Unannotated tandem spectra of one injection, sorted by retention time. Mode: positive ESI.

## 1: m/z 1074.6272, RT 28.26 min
strong (>30%): 833.655
medium (5-30%): 549.560 1057.203 989.756 1058.070
weak (<5%): 969.241 609.802 832.531 973.875 987.911 607.630 1025.466 990.456 875.180 963.826 1043.034 327.238 834.732 1056.346 952.057 1038.807 934.054

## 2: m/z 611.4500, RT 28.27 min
strong (>30%): 356.069 355.069 309.278
medium (5-30%): 199.132 221.083 213.148 299.061 300.061 239.094 416.036 285.009 149.044 286.009 222.084 240.094 281.050 282.051 490.054
weak (<5%): 415.036 419.996 401.981 167.055

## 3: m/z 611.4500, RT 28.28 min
strong (>30%): 594.637 356.177
medium (5-30%): 355.205 595.705 587.012 593.696 357.183 553.670
weak (<5%): 579.634 578.272 571.161 309.367 281.222 213.257 587.677 526.423 372.347 221.186 292.270 535.470 527.341 371.340

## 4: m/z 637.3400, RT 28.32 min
strong (>30%): 353.187 581.280 637.341
medium (5-30%): 525.219 165.031 297.124 241.061
weak (<5%): 581.197 525.151 229.098 184.073 239.082 393.084 469.157 309.277

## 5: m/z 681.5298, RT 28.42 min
strong (>30%): 594.425 510.368
medium (5-30%): 376.259 133.086 184.073
weak (<5%): 309.276 649.431 426.312 399.277 177.112 227.199 375.250 330.210 276.859 644.571 645.587 124.083 255.121 131.069 109.101 604.173 301.016

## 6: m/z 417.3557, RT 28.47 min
strong (>30%): 361.311 167.147
medium (5-30%): 399.470 149.089 131.118 381.471 119.093 129.109
weak (<5%): 400.473 362.197 251.306 111.136 343.365 101.102 123.133 233.283 363.396 291.354 135.131 151.150 149.843 133.171

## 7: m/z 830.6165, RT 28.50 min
strong (>30%): 813.847
medium (5-30%): 813.206 443.453
weak (<5%): 814.620 769.759 355.389 309.300 487.550 725.770 503.490 399.483 812.087

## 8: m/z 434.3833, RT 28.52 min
strong (>30%): 417.490 416.491
medium (5-30%): 378.370 151.167 323.074 321.049 123.153
weak (<5%): 398.491 125.140 399.415 406.682 322.370 250.257 124.157 152.179 418.458 149.185 319.717 374.414 166.106 118.978 333.691

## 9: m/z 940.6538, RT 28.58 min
strong (>30%): 227.244 199.227 566.260
medium (5-30%): 923.938 923.313
weak (<5%): 487.558 584.333 331.326 459.384 503.519 340.129 531.573 271.270 567.146 725.655 287.241 575.572 228.254 853.707 243.228 697.651 547.506

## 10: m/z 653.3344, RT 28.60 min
strong (>30%): 653.336 171.138 227.200
medium (5-30%): 597.273 228.203
weak (<5%): 172.141 367.203 199.169 447.169 337.192 353.186 311.140 385.212 621.306

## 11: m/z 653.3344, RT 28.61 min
strong (>30%): 227.277 597.435 171.171
medium (5-30%): 228.265 594.597 635.619 582.039 595.709
weak (<5%): 636.601 172.164 621.569 447.346 367.331 541.368 385.325 199.203 634.803 255.159 311.221 391.260 353.241 598.419

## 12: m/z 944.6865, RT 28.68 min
strong (>30%): 227.238 199.193
medium (5-30%): 928.000 926.935 331.379 359.435 243.252 271.339
weak (<5%): 228.220 859.742 315.353 857.849 782.688 283.305 701.755 200.102 403.327 887.006 909.726 908.114 816.258 804.543

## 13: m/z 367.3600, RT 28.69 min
strong (>30%): 207.245 109.111 348.881 127.122
medium (5-30%): 167.133 141.136 308.305 219.225 223.192 155.153 139.106 163.210

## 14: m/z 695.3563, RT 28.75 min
strong (>30%): 102.127
medium (5-30%): 555.321 537.311 593.373 639.378 499.258 481.248 611.385
weak (<5%): 583.312 594.430 595.424 510.368 184.073 425.185 575.502 597.474 511.379 171.136 100.112 490.966 661.474 366.089

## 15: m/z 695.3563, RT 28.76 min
strong (>30%): 639.623 593.558 677.690 594.703 595.655
medium (5-30%): 537.608 597.716 596.741 635.664 676.967 637.651 678.616 636.745 659.796 611.561 634.698 621.168 619.603 621.814 571.744 583.600 638.540

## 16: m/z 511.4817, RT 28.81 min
strong (>30%): 493.517
medium (5-30%): 453.509 427.509 494.549 451.473 450.497 448.739 426.475 455.550 502.971 255.276 465.512 483.780 227.276 389.400
weak (<5%): 371.351 476.566 269.305 454.521 435.509 449.493 469.183

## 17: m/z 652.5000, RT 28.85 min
strong (>30%): 171.208 635.664 634.621 594.559
medium (5-30%): 589.673 592.730 576.641 228.046 467.799 597.525 607.629 532.656 616.491 551.551 172.012 567.521 571.838 541.500 554.569 383.406 564.666 530.123

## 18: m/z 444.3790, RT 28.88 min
strong (>30%): 427.511 384.318 318.392
medium (5-30%): 310.991 398.705 188.216 402.468 324.681 360.300 368.371 408.397 338.751 251.189 339.679 410.732 353.718
weak (<5%): 332.750 269.295 233.270 312.679 371.438 196.097

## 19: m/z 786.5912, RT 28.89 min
strong (>30%): 311.294 184.073
medium (5-30%): 133.086
weak (<5%): 177.112

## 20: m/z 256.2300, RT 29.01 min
strong (>30%): 239.258 221.234 203.222
medium (5-30%): 111.088
weak (<5%): 157.132 240.032 125.065 169.159 151.191 222.211 197.202 139.180

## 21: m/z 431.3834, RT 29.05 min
strong (>30%): 413.453 321.113
medium (5-30%): 343.207 375.461 319.127 414.480 403.463 201.257 244.304 191.232 257.208 263.306 145.114 135.107
weak (<5%): 259.181 211.169

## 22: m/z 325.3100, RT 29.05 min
strong (>30%): 325.307
medium (5-30%): 123.116 109.101 95.085 97.101 269.152 111.117 289.288 307.298 137.132 149.132 163.147
weak (<5%): 121.101 151.148 135.117 129.091 177.163 205.194 139.111 99.080 165.162 125.132

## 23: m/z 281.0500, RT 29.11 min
strong (>30%): 264.315 207.240 221.256
medium (5-30%): 225.109 155.070 165.208 125.981 150.101 167.130 209.235 69.085 125.156 138.170 222.256 127.071 265.197 210.219 141.096

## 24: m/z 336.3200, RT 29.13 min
strong (>30%): 301.332 111.151 178.164 220.263 280.242
medium (5-30%): 194.220 166.136 206.261 83.115 175.176 147.192 300.199 135.179 266.169 238.264 163.211 121.126

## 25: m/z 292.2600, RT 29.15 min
strong (>30%): 274.244 235.262 275.277
medium (5-30%): 247.241 221.261 257.156 166.204 153.144 250.298 237.123 178.184 183.022 207.201 206.217 234.259 133.079 175.835 131.148 113.883 233.216 162.172 236.275

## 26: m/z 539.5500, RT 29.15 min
strong (>30%): 270.278 418.035 302.060 301.058 300.062 299.060 149.045
medium (5-30%): 282.050 284.050 283.048 417.034 151.041 281.052 284.266 506.101 346.970 479.411 255.154 150.042 407.348 451.300 228.000

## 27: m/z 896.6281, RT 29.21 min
strong (>30%): 199.230 879.932
medium (5-30%): 199.912 879.045 487.527 331.321 459.438
weak (<5%): 243.280 531.627 681.745 711.922 809.854 485.507 689.918 878.155 862.910 811.680 837.882 880.787 653.739 697.802 861.922

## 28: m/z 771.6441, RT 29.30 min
strong (>30%): 753.863 630.838 712.650 711.667
medium (5-30%): 590.027 700.345 754.876 599.757 639.519 713.678 760.147 735.738 686.581 683.655 728.091 708.981 411.348 617.697 681.722 715.744 687.192 717.870

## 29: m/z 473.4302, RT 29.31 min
strong (>30%): 455.469 417.405
medium (5-30%): 456.503 244.222 228.271 415.468 413.473 399.462 431.689 175.182 191.243 388.317
weak (<5%): 209.149 311.373 445.547 361.348 429.711 331.245 389.296 173.188 165.163 418.267

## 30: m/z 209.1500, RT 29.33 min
strong (>30%): 191.202 173.206
medium (5-30%): 192.105 149.193 174.055 167.140
weak (<5%): 153.187 131.147 127.119 135.154 121.142 99.121 145.135 139.168 193.079

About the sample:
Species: Homo sapiens
Instrument: LTQ Orbitrap Velos
Material: primary human airway epithelial cells
Treatment: icMERS-CoV infection
Time: 12 h
Method: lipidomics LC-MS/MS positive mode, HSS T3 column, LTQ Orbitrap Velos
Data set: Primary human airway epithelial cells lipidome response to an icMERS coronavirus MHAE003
